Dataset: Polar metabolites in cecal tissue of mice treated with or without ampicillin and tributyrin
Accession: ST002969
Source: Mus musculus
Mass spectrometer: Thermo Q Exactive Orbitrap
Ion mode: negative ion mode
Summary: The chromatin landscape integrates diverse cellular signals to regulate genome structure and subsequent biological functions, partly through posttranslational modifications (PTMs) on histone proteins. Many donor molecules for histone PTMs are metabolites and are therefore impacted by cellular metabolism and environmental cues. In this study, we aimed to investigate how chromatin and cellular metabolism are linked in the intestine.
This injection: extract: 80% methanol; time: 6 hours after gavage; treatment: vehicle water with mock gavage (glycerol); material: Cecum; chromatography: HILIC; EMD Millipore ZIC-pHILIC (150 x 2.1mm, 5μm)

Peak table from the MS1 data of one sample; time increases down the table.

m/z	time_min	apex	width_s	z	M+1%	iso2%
235.003	15.60	5.1e4	73	-	-	-
309.063	15.60	4.9e4	61	-	-	-
114.020	15.63	4.5e5	10	-	-	-
300.049	15.63	3.4e5	15	1	7	-
130.051	15.63	3.2e5	19	1	7	-
200.018	15.63	6.5e4	17	-	-	-
487.101	15.64	4.0e5	15	1	15	4
620.138	15.64	3.2e5	12	1	22	6
642.121	15.64	7.2e4	10	1	18	-
57.034	15.66	4.6e5	46	1	5	-
58.030	15.66	5.8e4	10	-	-	-
175.038	15.66	4.9e4	15	-	-	-
519.093	15.67	7.6e4	12	-	-	-
226.035	15.69	1.2e5	17	-	-	-
88.012	15.69	6.4e4	48	-	-	-
304.044	15.73	2.5e5	10	1	11	-
326.026	15.73	6.1e4	12	-	-	-
218.031	15.73	5.5e4	38	-	-	-
391.032	15.73	5.4e4	15	-	-	-
182.013	15.73	5.4e4	13	-	-	-
255.233	15.73	4.5e4	129	-	-	-
236.023	15.73	4.5e4	17	-	-	-
212.963	15.73	4.3e4	19	-	-	-
659.115	15.73	1.4e5	12	1	22	6
478.090	15.73	5.9e4	17	1	20	22
473.051	15.73	5.1e4	10	-	-	-
251.023	15.76	4.7e5	23	-	-	-
409.043	15.76	1.0e5	15	-	-	-
274.104	15.76	6.7e4	13	-	-	-
248.984	15.76	6.1e4	17	-	-	-
401.057	15.76	6.0e4	17	-	-	-
437.074	15.76	5.0e4	31	-	-	-
445.052	15.76	3.6e5	12	1	12	4
472.063	15.76	1.8e5	17	1	15	-
448.996	15.76	5.8e4	17	1	15	7
126.031	15.79	2.2e5	140	-	-	-
59.014	15.79	1.5e5	6	-	-	-
371.019	15.79	9.1e4	13	-	-	-
427.053	15.79	6.9e4	15	-	-	-
365.002	15.79	4.8e4	13	-	-	-
417.061	15.79	4.4e4	13	-	-	-
351.006	15.79	4.3e4	13	-	-	-
454.089	15.80	2.5e5	23	-	-	-
552.991	15.80	9.7e4	12	1	13	9
518.070	15.80	6.8e4	17	1	13	-
558.999	15.80	4.3e4	12	-	-	-
197.003	15.82	1.4e5	17	-	-	-
238.994	15.82	1.0e5	19	-	-	-
402.987	15.82	5.2e4	17	-	-	-
203.067	15.82	5.2e4	15	-	-	-
453.070	15.83	2.4e5	21	1	17	-
537.017	15.83	2.2e5	12	1	11	4
515.034	15.83	1.3e5	10	1	11	-
538.979	15.83	7.1e4	10	1	12	-
452.073	15.83	6.1e4	21	-	-	-
709.031	15.83	5.5e4	10	-	-	-
106.041	15.86	4.6e5	15	-	-	-
229.012	15.86	4.4e5	17	1	6	-
131.035	15.86	3.1e5	17	-	-	-
107.036	15.86	1.7e5	10	-	-	-
186.041	15.86	1.2e5	17	-	-	-
270.932	15.86	8.9e4	17	-	-	-
145.052	15.86	8.4e4	10	-	-	-
401.025	15.86	8.3e4	13	-	-	-
211.025	15.86	7.7e4	15	-	-	-
132.057	15.86	5.4e4	10	-	-	-
92.026	15.86	5.2e4	15	-	-	-
121.052	15.86	4.7e4	23	-	-	-
752.061	15.86	1.1e5	15	1	20	-
663.049	15.86	4.5e4	15	1	19	-
59.014	15.89	1.1e5	6	-	-	-
66.010	15.89	8.1e4	10	-	-	-
142.051	15.89	7.7e4	98	-	-	-
68.014	15.89	5.4e4	19	-	-	-
488.048	15.89	1.4e5	13	1	14	-
730.079	15.89	8.1e4	13	1	25	-
768.034	15.89	5.2e4	13	1	29	-
689.040	15.89	4.8e4	13	1	29	-
580.048	15.92	7.7e4	17	1	20	-
517.025	15.92	7.0e4	15	1	14	9
624.086	15.92	5.6e4	13	1	26	-
518.988	15.92	4.6e4	13	1	17	-
159.030	15.95	5.8e4	17	-	-	-
325.034	15.95	5.2e4	17	-	-	-
553.048	15.96	1.6e5	13	1	16	5
598.037	15.96	1.4e5	13	1	20	4
555.010	15.96	7.1e4	13	1	25	13
533.067	15.99	2.8e5	13	1	18	5
640.071	15.99	2.3e5	13	1	23	8
620.019	15.99	7.2e4	13	1	16	-
635.993	15.99	4.6e4	13	1	13	-
324.032	16.01	1.8e5	15	-	-	-
166.015	16.01	1.6e5	13	-	-	-
290.034	16.01	1.6e5	15	1	15	5
258.038	16.01	1.4e5	15	-	-	-
231.135	16.01	4.7e4	13	-	-	-
80.975	16.01	4.2e4	65	-	-	-
750.059	16.02	3.4e5	11	1	21	-
495.101	16.02	9.5e4	15	2	44	-
531.051	16.02	8.0e4	15	1	20	-
772.041	16.02	6.3e4	11	1	23	-
493.997	16.02	6.0e4	15	-	-	-
341.004	16.05	1.5e5	15	-	-	-
122.025	16.05	1.5e5	44	-	-	-
379.028	16.05	7.7e4	15	-	-	-
853.052	16.05	2.0e5	11	1	22	-
448.004	16.05	1.7e5	13	1	12	-
548.060	16.05	6.9e4	11	1	22	-
463.978	16.05	6.7e4	15	1	11	-
503.999	16.05	5.3e4	13	-	-	-
88.041	16.08	1.7e5	98	-	-	-
361.018	16.08	1.5e5	15	-	-	-
59.014	16.08	9.2e4	9	-	-	-
468.022	16.08	1.4e5	11	1	13	-
567.064	16.08	7.6e4	11	1	17	-
596.021	16.08	5.6e4	19	1	17	-
486.032	16.08	4.5e4	11	1	17	-
224.023	16.11	3.6e5	15	-	-	-
338.989	16.11	1.3e5	13	-	-	-
637.059	16.11	6.8e4	11	1	17	-
227.023	16.14	1.0e5	15	-	-	-
628.056	16.15	2.1e5	15	1	18	-
644.030	16.15	8.4e4	17	1	26	-
852.131	16.15	6.8e4	11	1	27	-
243.027	16.17	4.8e5	17	1	9	-
75.009	16.17	2.8e5	21	-	-	-
192.018	16.17	1.0e5	13	-	-	-
116.978	16.17	7.1e4	15	-	-	-
71.014	16.17	6.6e4	7	-	-	-
217.119	16.17	5.4e4	17	-	-	-
120.981	16.17	4.3e4	11	-	-	-
589.118	16.18	7.8e4	13	-	-	-
774.070	16.18	7.4e4	15	1	27	20
632.071	16.18	7.3e4	15	1	16	-
839.093	16.18	5.1e4	11	1	22	-
684.052	16.18	4.3e4	13	1	27	-
259.013	16.20	1.5e5	38	1	8	-
448.113	16.21	4.4e5	17	1	16	-
460.086	16.21	1.4e5	13	1	17	21
662.158	16.21	1.0e5	17	1	30	12
517.038	16.21	8.0e4	11	1	16	-
128.010	16.23	3.8e5	38	-	-	-
769.076	16.24	9.1e4	13	1	21	-
112.040	16.27	2.2e5	23	-	-	-
222.008	16.27	2.1e5	15	-	-	-
124.007	16.27	2.0e5	34	-	-	-
220.988	16.27	5.0e4	32	-	-	-
118.999	16.27	4.2e4	56	-	-	-
441.069	16.27	2.7e5	30	1	17	5
695.087	16.27	1.0e5	13	1	26	-
440.073	16.27	7.0e4	27	-	-	-
59.014	16.30	2.8e5	17	-	-	-
119.024	16.30	2.4e5	8	-	-	-
167.997	16.30	8.9e4	15	-	-	-
190.018	16.30	5.5e4	21	-	-	-
488.059	16.30	2.3e5	13	1	14	3
510.041	16.30	7.8e4	15	1	17	-
281.031	16.33	1.8e5	17	-	-	-
204.051	16.33	1.5e5	17	-	-	-
278.034	16.33	7.1e4	19	-	-	-
117.056	16.33	4.5e4	149	-	-	-
577.059	16.33	4.3e4	13	-	-	-
107.036	16.36	2.7e5	8	-	-	-
239.034	16.36	1.3e5	15	-	-	-
132.057	16.36	8.9e4	8	-	-	-
145.052	16.36	6.9e4	10	-	-	-
99.020	16.36	5.6e4	59	-	-	-
92.026	16.36	5.5e4	8	-	-	-
136.052	16.36	5.2e4	10	-	-	-
90.010	16.36	5.1e4	11	-	-	-
444.032	16.37	5.0e4	14	-	-	-
85.030	16.39	2.6e5	17	-	-	-
60.977	16.39	4.3e4	13	-	-	-
467.092	16.40	1.2e5	12	1	17	8
439.090	16.40	5.7e4	23	1	14	-
103.040	16.43	2.1e5	75	-	-	-
150.994	16.43	1.3e5	23	-	-	-
60.009	16.43	1.2e5	191	-	-	-
174.956	16.43	6.6e4	100	-	-	-
303.013	16.43	5.2e4	17	-	-	-
161.009	16.43	4.9e4	16	-	-	-
223.973	16.43	4.3e4	14	-	-	-
207.999	16.46	1.6e5	17	-	-	-
177.040	16.46	9.8e4	19	-	-	-
113.024	16.46	9.5e4	23	-	-	-
178.978	16.46	5.8e4	139	-	-	-
195.051	16.46	5.6e4	21	-	-	-
116.929	16.46	5.6e4	17	-	-	-
253.050	16.46	5.4e4	16	-	-	-
233.078	16.46	5.3e4	12	-	-	-
234.062	16.46	4.4e4	14	-	-	-
160.025	16.49	5.9e4	17	-	-	-
185.007	16.49	5.6e4	39	-	-	-
84.991	16.52	6.6e4	84	-	-	-
237.989	16.56	1.8e5	12	-	-	-
459.032	16.56	1.3e5	10	1	11	-
453.070	16.56	1.0e5	10	1	19	-
445.019	16.56	6.2e4	10	1	12	-
601.163	16.56	4.4e4	16	1	27	-
194.997	16.59	2.2e5	14	-	-	-
221.060	16.59	1.9e5	17	-	-	-
302.996	16.59	1.2e5	10	-	-	-
291.072	16.59	6.4e4	21	-	-	-
236.903	16.59	6.1e4	23	-	-	-
227.033	16.59	4.6e4	12	-	-	-
559.113	16.59	5.6e4	15	1	26	-
322.045	16.62	3.6e5	15	-	-	-
326.989	16.62	3.5e5	12	-	-	-
254.913	16.62	1.4e5	46	-	-	-
240.018	16.62	6.5e4	15	-	-	-
268.983	16.62	5.6e4	21	-	-	-
256.977	16.62	5.6e4	21	-	-	-
128.010	16.65	3.4e5	15	-	-	-
116.035	16.65	1.2e5	151	-	-	-
170.997	16.65	7.7e4	25	-	-	-
420.021	16.65	6.0e4	12	-	-	-
116.983	16.65	5.6e4	19	-	-	-
195.951	16.65	5.5e4	13	-	-	-
280.013	16.65	4.9e4	31	-	-	-
531.920	16.66	6.3e4	17	-	-	-
334.880	16.68	1.7e5	27	-	-	-
196.895	16.68	1.6e5	21	-	-	-
135.945	16.68	1.1e5	17	-	-	-
88.988	16.68	1.0e5	65	-	-	-
97.001	16.68	9.9e4	19	-	-	-
154.087	16.68	6.1e4	170	-	-	-
323.048	16.68	4.2e4	14	-	-	-
441.002	16.69	4.6e4	21	-	-	-
196.951	16.72	2.4e5	15	-	-	-
414.846	16.72	2.2e5	15	-	-	-
105.019	16.72	2.0e5	59	-	-	-
158.925	16.72	1.4e5	13	-	-	-
178.940	16.72	1.2e5	15	-	-	-
142.975	16.72	9.3e4	21	-	-	-
80.963	16.72	7.2e4	17	-	-	-
136.033	16.72	5.4e4	19	-	-	-
295.024	16.72	5.1e4	23	-	-	-
684.832	16.72	6.5e4	15	-	-	-
259.022	16.75	3.5e5	19	-	-	-
356.999	16.75	1.1e5	15	-	-	-
167.002	16.75	8.9e4	12	-	-	-
270.029	16.75	6.8e4	21	-	-	-
62.964	16.75	5.3e4	13	-	-	-
137.941	16.75	5.2e4	13	-	-	-
610.800	16.75	2.3e5	19	1	7	7
488.878	16.75	2.2e5	17	-	-	-
586.855	16.75	1.3e5	17	-	-	-
608.838	16.75	5.8e4	27	-	-	-
260.035	16.78	6.7e4	13	-	-	-
283.024	16.78	4.4e4	13	-	-	-
738.985	16.79	5.2e4	15	1	15	-
624.810	16.79	4.5e4	29	-	-	-
61.008	16.81	4.6e4	23	-	-	-
510.861	16.82	9.2e4	29	-	-	-
526.835	16.82	6.5e4	33	-	-	-
182.997	16.84	1.3e5	13	-	-	-
330.879	16.84	8.9e4	25	-	-	-
266.968	16.84	8.3e4	19	-	-	-
202.997	16.84	5.5e4	15	-	-	-
284.008	16.84	4.3e4	12	-	-	-
534.804	16.85	5.9e4	33	-	-	-
452.802	16.85	4.3e4	33	-	-	-
128.010	16.88	3.9e5	27	-	-	-
314.905	16.88	2.4e5	35	-	-	-
61.997	16.88	1.5e5	8	-	-	-
412.882	16.88	6.5e4	35	-	-	-
560.141	16.88	3.7e5	17	1	23	5
210.008	16.91	1.4e5	17	-	-	-
203.104	16.91	1.2e5	15	-	-	-
198.918	16.91	8.0e4	48	-	-	-
262.057	16.91	7.3e4	13	-	-	-
763.193	16.91	7.0e4	15	1	30	8
711.221	16.91	6.0e4	15	1	26	8
665.216	16.91	5.4e4	19	1	30	8
109.041	16.94	2.6e5	127	-	-	-
238.977	16.94	1.2e5	17	-	-	-
73.001	16.97	4.7e5	12	-	-	-
133.063	16.97	2.2e5	11	-	-	-
59.014	16.97	1.1e5	8	-	-	-
279.018	16.97	4.4e4	17	-	-	-
629.136	16.98	2.3e5	17	1	24	6
274.025	17.00	3.6e5	13	-	-	-
230.991	17.00	2.1e5	19	-	-	-
327.083	17.00	5.0e4	13	-	-	-
548.818	17.01	6.1e4	33	-	-	-
73.001	17.04	4.8e5	12	-	-	-
72.993	17.04	3.8e5	19	-	-	-
132.964	17.04	2.4e5	13	-	-	-
153.000	17.04	1.1e5	23	-	-	-
232.902	17.04	6.9e4	83	-	-	-
349.022	17.04	6.3e4	15	-	-	-
132.914	17.04	6.2e4	15	-	-	-
273.061	17.04	4.9e4	10	-	-	-
450.839	17.04	6.4e4	42	-	-	-
532.845	17.04	4.7e4	38	-	-	-
289.033	17.07	1.6e5	19	-	-	-
119.035	17.07	5.2e4	86	-	-	-
133.114	17.07	4.5e4	10	-	-	-
216.928	17.10	1.8e5	46	-	-	-
72.017	17.10	6.3e4	19	-	-	-
60.977	17.10	4.6e4	40	-	-	-
74.025	17.13	7.4e4	27	-	-	-
270.029	17.13	5.6e4	23	-	-	-
189.052	17.13	5.5e4	13	-	-	-
236.903	17.13	4.3e4	23	-	-	-
171.078	17.13	4.3e4	103	-	-	-
482.102	17.14	1.7e5	15	1	18	8
625.950	17.14	8.3e4	15	1	13	-
603.966	17.14	4.5e4	15	1	13	-
196.895	17.16	9.0e4	27	-	-	-
142.051	17.16	7.4e4	90	-	-	-
253.039	17.16	5.9e4	13	-	-	-
535.037	17.17	4.4e5	17	1	17	5
573.964	17.17	6.0e4	17	1	27	-
439.097	17.17	5.1e4	13	1	15	-
73.002	17.20	1.4e5	10	-	-	-
170.997	17.20	4.9e4	73	-	-	-
402.995	17.23	2.0e5	15	-	-	-
194.997	17.23	4.3e4	15	-	-	-
663.025	17.23	4.8e4	17	1	23	-
106.041	17.26	2.7e5	13	-	-	-
107.036	17.26	8.8e4	11	-	-	-
146.010	17.26	7.4e4	15	-	-	-
295.024	17.26	5.9e4	19	-	-	-
110.025	17.26	4.6e4	105	-	-	-
685.008	17.26	1.8e5	17	1	18	5
700.981	17.26	8.8e4	17	1	17	14
782.984	17.26	6.0e4	15	1	17	-
558.005	17.30	6.0e4	17	1	15	-
603.004	17.30	4.8e4	15	1	20	12
693.938	17.30	4.6e4	19	-	-	-
111.009	17.32	7.3e4	25	-	-	-
460.028	17.33	2.7e5	17	1	12	4
587.030	17.33	9.1e4	17	-	-	-
595.961	17.33	6.6e4	17	1	14	-
241.012	17.35	6.3e4	17	-	-	-
131.035	17.35	4.5e4	92	-	-	-
725.110	17.36	2.0e5	13	1	23	6
453.070	17.36	1.7e5	17	1	15	4
482.010	17.36	1.5e5	19	1	13	-
579.988	17.36	1.1e5	17	-	-	-
497.984	17.36	7.6e4	17	1	11	8
621.039	17.36	5.3e4	13	1	18	-
677.965	17.36	5.1e4	19	-	-	-
481.050	17.36	5.0e4	15	1	16	-
75.009	17.39	3.2e5	155	1	3	-
315.022	17.39	7.5e4	42	-	-	-
202.997	17.39	7.1e4	48	-	-	-
294.083	17.39	5.6e4	19	-	-	-
197.013	17.39	4.5e4	15	-	-	-
747.092	17.39	4.7e4	13	1	21	-
452.073	17.39	4.6e4	17	-	-	-
128.010	17.42	3.6e5	15	-	-	-
130.087	17.42	4.9e4	95	-	-	-
73.001	17.45	1.4e5	12	-	-	-
423.022	17.45	9.4e4	15	-	-	-
152.986	17.48	3.8e5	19	-	-	-
60.009	17.48	1.3e5	65	-	-	-
106.981	17.48	5.5e4	19	-	-	-
172.098	17.48	5.0e4	117	-	-	-
102.056	17.48	4.9e4	103	-	-	-
95.025	17.48	4.5e4	122	-	-	-
404.014	17.51	2.9e5	17	1	11	-
182.997	17.51	1.5e5	19	-	-	-
742.070	17.52	2.8e5	15	1	28	7
620.021	17.52	6.1e4	15	1	13	-
79.957	17.55	8.6e4	21	-	-	-
425.081	17.55	5.6e4	19	-	-	-
317.099	17.55	4.8e4	12	-	-	-
73.001	17.58	1.4e5	6	-	-	-
111.009	17.58	7.2e4	12	-	-	-
59.014	17.58	6.7e4	29	-	-	-
99.020	17.58	4.5e4	155	-	-	-
456.023	17.58	8.7e4	14	1	13	-
259.022	17.61	4.0e5	19	-	-	-
88.041	17.61	1.4e5	134	-	-	-
175.036	17.61	6.3e4	15	-	-	-
356.999	17.61	6.2e4	17	-	-	-
381.985	17.64	8.3e4	15	-	-	-
241.060	17.64	8.1e4	41	-	-	-
322.078	17.64	5.1e4	19	-	-	-
106.041	17.68	1.6e5	8	-	-	-
213.007	17.68	1.1e5	27	-	-	-
188.982	17.68	5.4e4	23	-	-	-
174.947	17.71	1.1e5	62	-	-	-
188.020	17.71	9.0e4	15	-	-	-
356.046	17.71	6.2e4	42	-	-	-
393.008	17.71	4.3e4	25	-	-	-
103.040	17.74	1.5e5	23	-	-	-
73.001	17.74	1.4e5	8	-	-	-
104.035	17.74	6.2e4	65	-	-	-
89.941	17.74	4.5e4	69	-	-	-
128.010	17.77	3.8e5	8	-	-	-
275.088	17.77	1.3e5	13	-	-	-
92.007	17.77	4.3e4	97	-	-	-
210.034	17.77	4.3e4	29	-	-	-
106.041	17.80	4.4e5	6	-	-	-
145.052	17.80	5.9e4	6	-	-	-
110.036	17.80	5.7e4	73	-	-	-
136.052	17.80	5.0e4	14	-	-	-
